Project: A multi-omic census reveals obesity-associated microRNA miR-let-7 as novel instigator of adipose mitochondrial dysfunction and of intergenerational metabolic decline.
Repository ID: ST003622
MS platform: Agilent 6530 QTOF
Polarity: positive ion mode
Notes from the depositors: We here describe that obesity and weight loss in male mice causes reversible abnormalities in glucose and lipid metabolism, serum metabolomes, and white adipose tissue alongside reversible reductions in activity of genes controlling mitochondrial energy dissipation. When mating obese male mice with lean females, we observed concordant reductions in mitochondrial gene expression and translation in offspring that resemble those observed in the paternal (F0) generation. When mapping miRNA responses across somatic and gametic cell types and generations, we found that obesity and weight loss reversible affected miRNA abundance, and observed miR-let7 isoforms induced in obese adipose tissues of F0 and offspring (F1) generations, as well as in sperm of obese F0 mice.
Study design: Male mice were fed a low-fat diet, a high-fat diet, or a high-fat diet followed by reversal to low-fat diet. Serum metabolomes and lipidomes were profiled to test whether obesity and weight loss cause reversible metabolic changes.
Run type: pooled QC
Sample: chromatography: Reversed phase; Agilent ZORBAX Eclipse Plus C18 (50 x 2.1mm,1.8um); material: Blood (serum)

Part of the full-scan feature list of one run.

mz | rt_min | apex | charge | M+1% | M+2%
376.928 | 0.95 | 3.6e3 | - | - | -
378.926 | 0.95 | 3.5e3 | - | - | -
258.111 | 0.95 | 3.5e3 | - | - | -
494.842 | 0.95 | 3.4e3 | - | - | -
221.027 | 0.95 | 3.0e3 | - | - | -
263.009 | 0.95 | 2.8e3 | - | - | -
314.781 | 0.95 | 2.6e3 | - | - | -
496.839 | 0.95 | 2.5e3 | - | - | -
97.029 | 0.95 | 2.3e3 | - | - | -
309.132 | 0.95 | 2.2e3 | - | - | -
258.818 | 0.95 | 2.0e3 | - | - | -
432.694 | 0.95 | 2.0e3 | - | - | -
374.736 | 0.95 | 1.9e3 | - | - | -
164.029 | 0.95 | 1.9e3 | - | - | -
430.695 | 0.95 | 1.9e3 | - | - | -
151.048 | 0.95 | 1.8e3 | - | - | -
152.032 | 0.95 | 1.8e3 | - | - | -
285.903 | 0.95 | 1.7e3 | - | - | -
200.861 | 0.95 | 1.6e3 | - | - | -
88.076 | 0.95 | 1.6e3 | - | - | -
60.082 | 0.95 | 1.6e3 | - | - | -
316.777 | 0.95 | 1.5e3 | - | - | -
227.943 | 0.95 | 1.5e3 | - | - | -
212.839 | 0.95 | 1.5e3 | - | - | -
370.742 | 0.95 | 1.4e3 | - | - | -
272.794 | 0.95 | 1.4e3 | - | - | -
510.815 | 0.95 | 1.4e3 | - | - | -
214.835 | 0.95 | 1.2e3 | - | - | -
490.653 | 0.95 | 1.2e3 | - | - | -
448.669 | 0.95 | 1.2e3 | - | - | -
554.797 | 0.95 | 1.2e3 | - | - | -
428.701 | 0.95 | 1.1e3 | - | - | -
784.440 | 0.95 | 1.1e3 | - | - | -
408.009 | 0.95 | 1.1e3 | - | - | -
345.860 | 0.95 | 1.0e3 | - | - | -
782.443 | 0.95 | 9.7e2 | - | - | -
185.961 | 0.95 | 9.2e2 | - | - | -
552.804 | 0.95 | 9.0e2 | - | - | -
265.111 | 0.95 | 8.8e2 | - | - | -
860.566 | 0.95 | 8.5e2 | - | - | -
786.637 | 0.95 | 8.3e2 | - | - | -
904.543 | 0.95 | 7.8e2 | - | - | -
392.903 | 0.95 | 7.8e2 | - | - | -
922.521 | 0.95 | 7.6e2 | - | - | -
622.542 | 0.95 | 7.4e2 | - | - | -
546.614 | 0.95 | 7.4e2 | - | - | -
101.071 | 0.95 | 7.0e2 | - | - | -
148.004 | 0.96 | 4.0e3 | - | - | -
177.133 | 0.96 | 2.9e3 | - | - | -
159.077 | 0.96 | 2.1e3 | - | - | -
102.056 | 0.96 | 1.6e3 | - | - | -
84.045 | 0.96 | 1.2e3 | - | - | -
488.658 | 0.96 | 1.1e3 | - | - | -
434.692 | 0.96 | 1.0e3 | - | - | -
612.758 | 0.96 | 1.0e3 | - | - | -
498.837 | 0.96 | 9.7e2 | - | - | -
274.791 | 0.96 | 9.3e2 | - | - | -
178.056 | 0.96 | 8.1e2 | - | - | -
109.029 | 0.96 | 8.1e2 | - | - | -
343.864 | 0.96 | 7.4e2 | - | - | -
245.076 | 0.96 | 3.6e3 | - | - | -
292.198 | 0.96 | 3.2e3 | - | - | -
85.029 | 0.96 | 2.8e3 | - | - | -
372.738 | 0.96 | 2.6e3 | - | - | -
127.039 | 0.96 | 2.3e3 | - | - | -
126.023 | 0.96 | 1.4e3 | - | - | -
74.061 | 0.96 | 1.3e3 | - | - | -
186.072 | 0.96 | 1.3e3 | - | - | -
98.984 | 0.96 | 1.2e3 | - | - | -
441.071 | 0.96 | 1.2e3 | - | - | -
446.672 | 0.96 | 1.1e3 | - | - | -
670.713 | 0.96 | 9.4e2 | - | - | -
550.606 | 0.96 | 8.1e2 | - | - | -
167.072 | 0.96 | 7.9e2 | - | - | -
69.034 | 0.96 | 7.5e2 | - | - | -
191.042 | 0.97 | 2.5e3 | - | - | -
492.844 | 0.97 | 2.4e3 | - | - | -
163.060 | 0.97 | 2.0e3 | - | - | -
312.783 | 0.97 | 1.3e3 | - | - | -
562.588 | 0.97 | 8.9e2 | - | - | -
610.762 | 0.97 | 8.5e2 | - | - | -
564.583 | 0.97 | 7.8e2 | - | - | -
137.071 | 0.97 | 2.7e3 | - | - | -
185.040 | 0.97 | 1.8e3 | - | - | -
330.753 | 0.97 | 1.1e3 | - | - | -
492.649 | 0.97 | 1.0e3 | - | - | -
388.708 | 0.97 | 9.5e2 | - | - | -
506.624 | 0.97 | 9.4e2 | - | - | -
846.588 | 0.97 | 9.3e2 | - | - | -
390.706 | 0.97 | 8.5e2 | - | - | -
504.634 | 0.97 | 8.3e2 | - | - | -
102.090 | 0.97 | 8.0e2 | - | - | -
151.144 | 0.98 | 3.6e3 | - | - | -
141.071 | 0.98 | 3.5e3 | - | - | -
200.070 | 0.98 | 2.2e3 | - | - | -
334.950 | 0.98 | 7.3e2 | - | - | -
301.173 | 0.99 | 1.9e3 | - | - | -
152.026 | 0.99 | 1.7e3 | - | - | -
263.077 | 0.99 | 1.6e3 | - | - | -
76.076 | 0.99 | 1.4e3 | - | - | -
